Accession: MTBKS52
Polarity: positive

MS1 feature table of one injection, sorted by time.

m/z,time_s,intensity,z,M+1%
112.021,584,4.7e1,-,-
101.511,585,6.1e0,-,-
186.957,585,4.8e1,-,-
128.958,585,3.7e1,-,-
158.002,585,2.9e1,-,-
111.524,587,1.7e1,-,-
102.018,587,1.6e1,-,-
159.965,588,1.7e1,-,-
117.964,588,1.0e1,-,-
293.209,588,8.1e0,-,-
154.988,588,1.8e1,-,-
275.191,588,8.1e0,-,-
140.966,589,8.8e0,-,-
110.020,589,2.1e1,-,-
111.989,590,1.6e1,-,-
112.523,590,1.0e1,-,-
183.080,590,1.2e1,-,-
258.879,590,8.1e0,-,-
143.039,591,7.1e0,-,-
110.023,591,2.9e1,-,-
100.515,591,2.1e1,-,-
124.962,591,6.1e0,-,-
140.958,592,7.0e0,-,-
130.017,593,1.6e1,-,-
159.970,593,1.1e1,-,-
116.982,593,6.1e0,-,-
112.520,594,1.0e1,-,-
101.077,594,8.1e0,-,-
111.984,594,1.8e1,-,-
115.968,596,2.3e1,-,-
182.965,596,1.3e1,-,-
141.961,597,4.6e1,-,-
113.019,597,1.2e1,-,-
114.981,597,9.1e0,-,-
128.956,598,3.4e1,-,-
139.994,599,2.2e1,-,-
241.881,599,1.8e1,-,-
112.524,599,9.0e0,-,-
415.207,600,1.0e1,-,-
126.964,600,6.7e0,-,-
112.962,601,9.2e0,-,-
100.018,601,7.1e0,-,-
184.985,603,2.1e1,-,-
182.976,604,1.7e1,-,-
139.991,605,2.3e1,-,-
391.256,605,7.1e0,-,-
213.885,605,6.0e0,-,-
169.979,606,1.5e1,-,-
186.956,606,3.2e1,-,-
141.963,607,3.8e1,-,-
143.046,607,7.1e0,-,-
125.967,607,6.1e0,-,-
130.009,608,2.0e1,-,-
165.988,608,1.0e1,-,-
113.019,609,1.2e1,-,-
128.953,609,3.4e1,-,-
117.970,609,8.1e0,-,-
143.042,609,7.1e0,-,-
143.961,610,1.6e1,-,-
130.014,610,2.0e1,-,-
143.965,611,1.9e1,-,-
110.021,612,2.4e1,-,-
156.973,612,1.1e1,-,-
115.971,613,1.8e1,-,-
114.974,613,1.0e1,-,-
125.977,613,5.3e0,-,-
337.223,613,3.1e1,-,-
100.014,614,7.5e0,-,-
116.983,614,6.1e0,-,-
141.966,615,5.1e1,-,-
354.257,616,2.5e1,-,-
498.294,616,1.5e1,-,-
101.076,616,1.4e1,-,-
143.961,616,1.8e1,-,-
678.313,616,9.1e0,-,-
350.241,616,7.1e0,-,-
128.956,617,3.8e1,-,-
368.135,617,1.7e1,-,-
112.520,617,1.4e1,-,-
137.981,617,7.1e0,-,-
186.955,617,3.9e1,-,-
158.004,618,3.2e1,-,-
140.956,618,6.1e0,-,-
101.511,618,5.8e0,-,-
241.886,618,1.1e1,-,-
309.200,618,7.1e0,-,-
695.355,619,2.7e1,-,-
366.134,619,2.5e1,-,-
113.018,619,1.6e1,-,-
101.069,619,6.1e0,-,-
110.023,620,3.0e1,-,-
366.122,621,2.5e1,-,-
515.291,621,1.6e1,-,-
730.226,621,5.2e1,1,68
141.963,621,3.5e1,-,-
335.245,621,3.3e1,-,-
171.992,621,1.0e1,-,-
730.238,622,5.2e1,1,67
367.133,622,3.8e1,-,-
261.216,622,2.8e1,-,-
